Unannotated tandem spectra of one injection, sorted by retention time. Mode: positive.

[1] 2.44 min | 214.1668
79.030 | 0.382 / 84.967 | 1.000 / 91.064 | 0.156 /
92.050 | 0.113 / 93.045 | 0.138 / 95.096 | 0.105 /
101.088 | 0.102 / 102.978 | 0.345 / 103.065 | 0.182 /
115.057 | 0.102 / 130.048 | 0.116 / 131.017 | 0.105 /
135.017 | 0.105 / 139.066 | 0.113 / 147.005 | 0.116 /
158.964 | 0.105 / 170.107 | 0.105 / 177.821 | 0.171

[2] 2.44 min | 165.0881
75.033 | 0.107 / 77.014 | 0.097 / 78.933 | 0.071 /
84.967 | 1.000 / 91.061 | 0.169 / 97.966 | 0.107 /
102.977 | 0.230 / 103.009 | 0.185 / 104.022 | 0.130 /
107.077 | 0.143 / 120.988 | 0.117 / 121.082 | 0.107 /
125.994 | 0.101 / 133.089 | 0.078 / 142.993 | 0.091 /
146.109 | 0.075 / 148.084 | 0.091 / 162.010 | 0.088

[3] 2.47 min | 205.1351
84.968 | 0.146 / 92.059 | 0.152 / 93.064 | 0.108 /
108.051 | 0.189 / 109.065 | 0.077 / 114.036 | 0.067 /
125.997 | 0.073 / 126.029 | 0.063 / 139.995 | 0.073 /
151.049 | 0.100 / 151.085 | 0.069 / 156.017 | 0.071 /
175.033 | 0.075 / 178.124 | 0.276 / 179.129 | 0.079 /
193.032 | 0.100 / 201.006 | 0.065 / 205.135 | 1.000

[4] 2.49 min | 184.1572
79.027 | 0.109 / 82.074 | 0.065 / 84.967 | 0.172 /
85.071 | 0.449 / 90.945 | 0.085 / 95.093 | 0.065 /
97.005 | 0.097 / 99.110 | 0.075 / 109.107 | 0.067 /
113.990 | 0.065 / 116.978 | 0.164 / 117.983 | 0.117 /
118.975 | 0.158 / 120.047 | 0.065 / 131.982 | 0.105 /
156.144 | 1.000 / 157.026 | 0.077 / 184.157 | 0.186

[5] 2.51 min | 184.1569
85.073 | 0.835 / 90.024 | 0.106 / 97.976 | 0.245 /
100.081 | 0.145 / 113.970 | 0.126 / 116.979 | 0.329 /
117.988 | 0.152 / 118.951 | 0.210 / 135.003 | 0.100 /
141.000 | 0.100 / 142.992 | 0.100 / 154.097 | 0.106 /
156.144 | 1.000 / 157.148 | 0.097 / 161.004 | 0.119 /
171.986 | 0.090 / 174.965 | 0.106 / 175.033 | 0.190

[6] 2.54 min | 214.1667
75.035 | 0.151 / 77.014 | 0.127 / 79.029 | 1.000 /
80.071 | 0.088 / 84.968 | 0.522 / 93.046 | 0.100 /
93.078 | 0.112 / 95.023 | 0.090 / 95.088 | 0.102 /
102.978 | 0.139 / 109.105 | 0.129 / 119.066 | 0.093 /
133.973 | 0.090 / 137.104 | 0.132 / 153.141 | 0.090 /
155.132 | 0.271 / 173.142 | 0.166 / 191.151 | 0.093

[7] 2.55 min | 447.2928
109.104 | 0.049 / 110.076 | 0.035 / 121.042 | 0.036 /
123.088 | 0.074 / 168.991 | 0.052 / 172.963 | 0.039 /
262.929 | 0.037 / 263.136 | 0.036 / 266.181 | 0.041 /
272.826 | 0.035 / 281.137 | 0.046 / 298.180 | 0.046 /
313.126 | 0.050 / 330.392 | 0.048 / 357.126 | 0.046 /
443.477 | 0.036 / 445.282 | 0.171 / 447.296 | 1.000

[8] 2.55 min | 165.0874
79.062 | 0.146 / 84.967 | 1.000 / 86.011 | 0.332 /
95.016 | 0.557 / 102.978 | 0.427 / 105.076 | 0.170 /
110.945 | 0.134 / 116.047 | 0.150 / 116.975 | 0.150 /
123.123 | 0.130 / 124.087 | 0.123 / 130.056 | 0.320 /
132.969 | 0.138 / 135.016 | 0.138 / 137.970 | 0.126 /
145.024 | 0.126 / 151.085 | 0.158 / 159.022 | 0.138

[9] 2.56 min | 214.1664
75.033 | 0.235 / 77.015 | 0.233 / 79.028 | 1.000 /
79.064 | 0.100 / 84.967 | 0.457 / 93.044 | 0.217 /
95.021 | 0.176 / 97.035 | 0.082 / 105.034 | 0.085 /
115.065 | 0.095 / 116.011 | 0.102 / 117.079 | 0.095 /
121.110 | 0.069 / 135.090 | 0.074 / 137.100 | 0.090 /
173.140 | 0.084 / 175.035 | 0.084 / 191.152 | 0.108

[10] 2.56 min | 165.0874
84.021 | 0.156 / 84.967 | 1.000 / 86.012 | 0.149 /
87.013 | 0.175 / 93.019 | 0.102 / 95.016 | 0.669 /
102.026 | 0.160 / 102.977 | 0.367 / 103.012 | 0.105 /
107.071 | 0.146 / 110.069 | 0.109 / 114.042 | 0.098 /
122.068 | 0.146 / 125.980 | 0.120 / 142.021 | 0.102 /
146.101 | 0.131 / 151.077 | 0.189 / 157.022 | 0.109

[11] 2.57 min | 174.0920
77.013 | 0.134 / 86.011 | 0.524 / 88.022 | 0.148 /
91.063 | 0.113 / 93.017 | 0.116 / 95.016 | 1.000 /
96.076 | 0.116 / 104.020 | 0.169 / 116.036 | 0.106 /
116.977 | 0.278 / 122.027 | 0.334 / 124.060 | 0.123 /
124.996 | 0.123 / 129.030 | 0.113 / 132.915 | 0.144 /
142.075 | 0.148 / 145.079 | 0.113 / 152.991 | 0.144

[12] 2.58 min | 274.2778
77.997 | 0.041 / 86.100 | 0.041 / 88.082 | 0.258 /
105.078 | 0.051 / 123.088 | 0.069 / 130.027 | 0.036 /
141.030 | 0.062 / 150.979 | 0.040 / 154.999 | 0.039 /
157.020 | 0.130 / 173.064 | 0.044 / 184.098 | 0.040 /
189.052 | 0.039 / 189.837 | 0.039 / 230.252 | 0.038 /
234.957 | 0.060 / 256.272 | 0.139 / 274.277 | 1.000

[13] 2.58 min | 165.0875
74.986 | 0.120 / 77.006 | 0.124 / 84.967 | 1.000 /
90.953 | 0.109 / 95.018 | 0.142 / 103.014 | 0.303 /
105.006 | 0.117 / 111.023 | 0.230 / 112.017 | 0.124 /
113.035 | 0.150 / 119.112 | 0.128 / 120.089 | 0.161 /
120.987 | 0.175 / 130.035 | 0.128 / 134.989 | 0.153 /
139.079 | 0.106 / 144.071 | 0.120 / 149.056 | 0.120

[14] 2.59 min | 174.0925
77.006 | 0.161 / 86.012 | 0.200 / 95.016 | 1.000 /
107.003 | 0.110 / 116.970 | 0.126 / 118.995 | 0.131 /
122.031 | 0.110 / 123.009 | 0.074 / 125.968 | 0.085 /
127.013 | 0.090 / 129.085 | 0.090 / 132.971 | 0.203 /
133.068 | 0.110 / 136.038 | 0.105 / 142.070 | 0.210 /
150.024 | 0.095 / 151.076 | 0.141 / 152.996 | 0.156

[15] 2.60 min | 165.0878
81.075 | 0.097 / 84.968 | 1.000 / 86.012 | 0.103 /
93.048 | 0.100 / 94.011 | 0.088 / 95.016 | 0.296 /
102.950 | 0.123 / 102.977 | 0.126 / 116.976 | 0.103 /
118.078 | 0.100 / 119.005 | 0.088 / 119.038 | 0.094 /
120.089 | 0.132 / 120.984 | 0.094 / 130.055 | 0.100 /
142.074 | 0.088 / 143.007 | 0.100 / 151.077 | 0.147

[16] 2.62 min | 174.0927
77.006 | 0.114 / 79.007 | 0.114 / 86.011 | 0.684 /
91.061 | 0.151 / 95.017 | 1.000 / 99.009 | 0.138 /
102.023 | 0.095 / 104.015 | 0.127 / 108.992 | 0.124 /
116.038 | 0.114 / 122.028 | 0.138 / 129.078 | 0.135 /
133.072 | 0.108 / 142.074 | 0.168 / 150.017 | 0.165 /
151.076 | 0.232 / 152.994 | 0.224 / 165.980 | 0.108

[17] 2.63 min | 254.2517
79.030 | 0.098 / 79.063 | 0.122 / 81.077 | 0.512 /
82.071 | 0.303 / 83.093 | 0.114 / 91.051 | 0.087 /
93.075 | 0.140 / 95.094 | 0.122 / 96.086 | 0.109 /
104.970 | 0.096 / 105.049 | 0.174 / 115.009 | 0.094 /
126.005 | 0.158 / 132.969 | 0.131 / 210.990 | 0.094 /
224.240 | 0.225 / 236.239 | 0.260 / 254.253 | 1.000

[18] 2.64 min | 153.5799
77.008 | 0.123 / 81.038 | 0.123 / 82.078 | 0.111 /
86.011 | 0.272 / 92.032 | 0.128 / 93.076 | 0.111 /
95.017 | 1.000 / 97.052 | 0.157 / 102.026 | 0.123 /
103.009 | 0.123 / 104.023 | 0.285 / 108.085 | 0.132 /
110.982 | 0.136 / 113.032 | 0.111 / 120.087 | 0.149 /
132.969 | 0.213 / 134.076 | 0.183 / 142.074 | 0.272

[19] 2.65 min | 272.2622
79.062 | 0.251 / 81.077 | 0.663 / 82.072 | 0.422 /
83.092 | 0.148 / 91.062 | 0.125 / 93.075 | 0.166 /
98.103 | 0.082 / 105.052 | 0.088 / 170.195 | 0.102 /
224.245 | 0.360 / 226.255 | 0.357 / 234.226 | 0.093 /
236.246 | 0.284 / 238.259 | 0.093 / 240.264 | 0.110 /
254.252 | 1.000 / 255.257 | 0.137 / 256.269 | 0.370

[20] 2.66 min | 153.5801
75.032 | 0.092 / 79.027 | 0.107 / 83.080 | 0.101 /
84.967 | 0.101 / 85.952 | 0.086 / 86.011 | 0.187 /
93.016 | 0.095 / 95.017 | 1.000 / 96.017 | 0.171 /
97.072 | 0.095 / 100.070 | 0.073 / 102.951 | 0.067 /
118.043 | 0.070 / 118.973 | 0.067 / 141.010 | 0.058 /
152.029 | 0.113

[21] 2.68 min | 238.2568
93.075 | 0.173 / 95.016 | 0.297 / 95.055 | 0.116 /
97.998 | 0.153 / 105.050 | 0.193 / 132.969 | 0.309 /
139.006 | 0.133 / 154.972 | 0.125 / 162.061 | 0.116 /
163.032 | 0.145 / 169.936 | 0.137 / 177.026 | 0.177 /
203.019 | 0.133 / 203.942 | 0.217 / 207.089 | 0.120 /
211.926 | 0.129 / 223.069 | 0.173 / 238.257 | 1.000

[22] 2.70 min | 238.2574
81.080 | 0.419 / 110.016 | 0.148 / 116.017 | 0.163 /
120.088 | 0.202 / 122.032 | 0.143 / 123.097 | 0.167 /
125.009 | 0.172 / 129.075 | 0.163 / 133.001 | 0.163 /
137.966 | 0.158 / 149.056 | 0.148 / 184.208 | 0.153 /
193.120 | 0.158 / 205.099 | 0.153 / 210.074 | 0.163 /
218.144 | 0.148 / 219.141 | 0.158 / 238.259 | 1.000

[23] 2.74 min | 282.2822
79.062 | 0.195 / 80.057 | 0.032 / 81.078 | 0.111 /
82.073 | 0.210 / 83.094 | 0.041 / 86.069 | 0.038 /
91.061 | 0.081 / 93.076 | 0.049 / 94.073 | 0.035 /
95.057 | 0.035 / 95.091 | 0.068 / 96.089 | 0.048 /
105.050 | 0.057 / 252.271 | 0.292 / 253.274 | 0.037 /
264.272 | 0.172 / 265.270 | 0.051 / 282.282 | 1.000

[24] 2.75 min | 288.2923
79.061 | 0.979 / 81.077 | 0.740 / 82.073 | 0.512 /
83.093 | 0.481 / 86.066 | 0.149 / 91.062 | 0.182 /
93.076 | 0.180 / 95.092 | 0.856 / 97.107 | 0.188 /
238.256 | 0.514 / 240.273 | 0.845 / 250.256 | 0.211 /
252.270 | 0.360 / 268.267 | 1.000 / 269.270 | 0.405 /
270.281 | 0.854 / 271.286 | 0.349 / 288.292 | 0.326

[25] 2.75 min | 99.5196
74.947 | 0.093 / 81.946 | 0.141 / 88.010 | 0.128 /
88.985 | 0.172 / 92.955 | 0.079 / 97.017 | 1.000

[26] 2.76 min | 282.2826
79.062 | 0.218 / 80.057 | 0.064 / 81.077 | 0.249 /
82.073 | 0.242 / 83.093 | 0.056 / 91.061 | 0.073 /
93.076 | 0.088 / 94.074 | 0.066 / 95.056 | 0.086 /
95.093 | 0.154 / 105.053 | 0.139 / 123.120 | 0.044 /
235.003 | 0.044 / 252.270 | 0.333 / 253.273 | 0.049 /
264.273 | 0.194 / 265.277 | 0.055 / 282.283 | 1.000

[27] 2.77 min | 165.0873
77.006 | 0.115 / 79.059 | 0.112 / 84.968 | 1.000 /
84.999 | 0.093 / 86.012 | 0.184 / 95.015 | 0.100 /
95.056 | 0.118 / 101.039 | 0.103 / 102.977 | 0.090 /
104.967 | 0.153 / 105.074 | 0.103 / 106.041 | 0.106 /
107.080 | 0.090 / 114.013 | 0.087 / 114.048 | 0.218 /
121.109 | 0.131 / 133.986 | 0.087 / 139.032 | 0.134

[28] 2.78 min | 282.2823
79.063 | 0.332 / 81.063 | 0.098 / 81.077 | 0.178 /
82.072 | 0.300 / 83.092 | 0.288 / 86.066 | 0.127 /
91.063 | 0.116 / 93.077 | 0.094 / 94.075 | 0.094 /
95.092 | 0.214 / 100.085 | 0.092 / 125.006 | 0.098 /
136.937 | 0.103 / 172.956 | 0.157 / 252.268 | 0.204 /
254.286 | 0.226 / 264.270 | 0.231 / 282.282 | 1.000

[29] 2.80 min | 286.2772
79.063 | 0.362 / 81.077 | 0.475 / 82.074 | 0.197 /
83.055 | 0.100 / 83.094 | 0.155 / 96.088 | 0.145 /
105.053 | 0.125 / 107.092 | 0.083 / 109.107 | 0.128 /
172.957 | 0.145 / 217.082 | 0.082 / 238.258 | 0.198 /
250.255 | 0.143 / 251.243 | 0.100 / 254.285 | 0.100 /
268.265 | 1.000 / 270.283 | 0.132 / 284.294 | 0.163

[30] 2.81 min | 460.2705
79.062 | 0.028 / 83.057 | 0.036 / 85.035 | 0.065 /
91.062 | 0.099 / 99.049 | 0.031 / 105.051 | 0.022 /
105.077 | 0.052 / 107.092 | 0.434 / 108.099 | 0.042 /
119.067 | 0.051 / 119.092 | 1.000 / 120.094 | 0.133 /
125.007 | 0.035 / 129.059 | 0.029 / 135.086 | 0.196 /
184.080 | 0.034 / 281.141 | 0.026 / 415.208 | 0.146

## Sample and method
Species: Mus musculus
Acquired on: impact
Extract: organic (dichloromethane:methanol 3:1)
Time: 8 weeks post-infection
Treatment: Leishmania major infection
Material: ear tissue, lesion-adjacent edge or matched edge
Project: Leishmania major ear infection Apr 2017
